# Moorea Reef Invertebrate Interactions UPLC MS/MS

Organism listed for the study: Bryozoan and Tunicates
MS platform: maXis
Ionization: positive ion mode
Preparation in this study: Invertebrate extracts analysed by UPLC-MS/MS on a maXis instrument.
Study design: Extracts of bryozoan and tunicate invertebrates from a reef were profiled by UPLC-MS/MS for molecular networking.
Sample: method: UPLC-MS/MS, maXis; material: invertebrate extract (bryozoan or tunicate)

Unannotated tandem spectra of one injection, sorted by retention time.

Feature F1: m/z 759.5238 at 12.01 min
184.075 999
226.951 513
420.882 412
422.891 398
690.476 378
691.621 398
703.457 574
756.582 398
756.685 371
757.596 432

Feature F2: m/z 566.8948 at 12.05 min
81.902 56
158.963 379
195.237 51
209.127 50
226.951 999
227.976 57
284.295 51
312.309 50
485.566 50
565.368 85

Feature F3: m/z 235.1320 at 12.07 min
121.036 799
151.866 799
187.884 822
199.883 999
207.880 466

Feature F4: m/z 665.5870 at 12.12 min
158.962 684
226.954 999
258.896 293
284.266 348
311.291 581
311.316 320
430.911 348
599.507 299
662.605 375
665.578 700

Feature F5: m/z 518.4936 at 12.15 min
158.961 124
219.093 114
226.952 142
255.159 140
317.214 122
394.191 127
471.961 122
488.317 122
502.430 119
518.493 999

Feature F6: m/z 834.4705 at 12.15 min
158.964 216
184.078 411
185.135 173
226.948 380
355.064 198
362.925 999
430.912 581
431.921 173
766.475 257
832.586 226

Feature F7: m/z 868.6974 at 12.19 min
158.966 674
210.085 508
226.950 999
279.088 575
297.099 608
328.792 466
729.516 641
732.489 491
733.546 682
801.560 541

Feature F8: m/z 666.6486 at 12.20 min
118.866 346
226.954 999
283.264 708
311.300 582
362.923 521
430.911 708
663.540 357
663.601 439
664.592 511
666.640 768

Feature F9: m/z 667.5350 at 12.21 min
226.949 568
279.122 111
283.266 192
362.927 275
382.368 114
603.492 128
630.877 134
664.586 120
665.588 266
667.527 999

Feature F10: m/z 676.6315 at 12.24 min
129.983 317
191.107 324
226.946 999
406.910 317
422.936 302
616.551 352
628.621 338
673.519 302
674.639 352
676.623 767

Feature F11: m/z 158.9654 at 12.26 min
117.056 450
133.078 490
145.070 120
146.079 999

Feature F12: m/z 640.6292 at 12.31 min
226.955 202
228.962 106
230.998 106
283.259 112
312.327 108
325.217 106
590.572 122
622.602 110
638.517 202
640.622 999

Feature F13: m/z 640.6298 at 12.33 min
135.079 99
268.262 154
286.214 129
287.281 95
300.286 164
312.326 176
338.319 97
607.865 127
637.510 398
640.622 999

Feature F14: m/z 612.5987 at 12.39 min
225.227 534
233.112 558
250.258 732
254.842 523
286.271 581
311.291 906
363.924 627
594.587 999
595.576 709
609.347 604

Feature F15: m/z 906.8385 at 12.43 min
145.154 270
173.133 324
179.179 265
226.952 735
284.025 297
362.927 448
430.915 999
498.901 929
566.890 400
649.517 421

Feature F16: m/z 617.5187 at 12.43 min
275.254 391
287.204 449
312.330 355
338.343 550
435.247 355
547.504 333
553.641 333
601.688 398
615.459 333
615.573 999

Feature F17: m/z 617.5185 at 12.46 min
261.064 929
275.138 876
315.236 788
332.299 841
336.296 894
423.271 912
555.518 806
614.744 824
615.378 999
615.581 894

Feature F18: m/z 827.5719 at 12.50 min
167.071 170
184.074 158
226.945 151
404.937 173
440.844 170
445.270 167
759.573 999
760.566 526
825.528 158
825.770 148

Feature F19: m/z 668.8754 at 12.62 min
115.078 220
158.971 195
216.917 212
226.953 999
362.925 453
430.914 284
601.527 203
635.907 212
645.472 195
666.639 716

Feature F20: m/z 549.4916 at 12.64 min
135.082 297
144.006 171
208.951 203
221.011 220
322.883 185
345.204 261
371.242 189
415.096 234
487.422 185
549.488 999

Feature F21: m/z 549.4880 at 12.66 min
140.960 273
158.966 353
177.095 346
226.950 266
248.098 326
259.024 280
261.186 306
277.135 260
344.210 293
549.486 999

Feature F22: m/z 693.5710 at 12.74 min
164.012 318
218.922 414
226.953 329
282.315 318
312.254 443
441.319 290
470.418 329
541.592 307
616.568 369
693.563 999

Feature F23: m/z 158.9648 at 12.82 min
115.050 648
145.056 257
145.082 432
146.080 999
156.085 837

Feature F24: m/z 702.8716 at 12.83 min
90.976 71
158.961 142
184.073 192
226.952 999
227.952 65
294.937 267
308.975 62
323.259 72
362.923 400
363.927 103

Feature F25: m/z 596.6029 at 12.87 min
158.960 111
226.948 127
283.265 72
283.301 70
311.294 465
312.326 327
313.329 86
331.339 78
594.578 72
596.598 999

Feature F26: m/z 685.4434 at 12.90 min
129.055 314
251.235 459
307.813 320
311.256 459
311.312 320
325.274 364
404.330 320
617.525 314
683.592 371
685.435 999

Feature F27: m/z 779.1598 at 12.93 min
90.980 104
146.983 125
184.073 999
226.950 168
362.928 130
430.909 153
723.478 106
775.535 108
777.596 106
779.154 142

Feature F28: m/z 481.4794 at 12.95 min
166.129 239
212.198 172
224.237 469
240.230 999
242.245 607
243.254 191
274.100 201
314.358 167
411.210 225
481.478 205

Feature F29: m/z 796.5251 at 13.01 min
127.952 233
184.074 999
226.951 504
618.502 215
728.514 672
729.514 508
733.495 263
792.582 289
794.514 215
796.525 340

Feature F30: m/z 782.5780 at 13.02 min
158.961 159
184.070 999
226.950 329
430.908 129
447.904 147
578.584 143
583.495 122
605.488 140
729.487 304
782.577 129
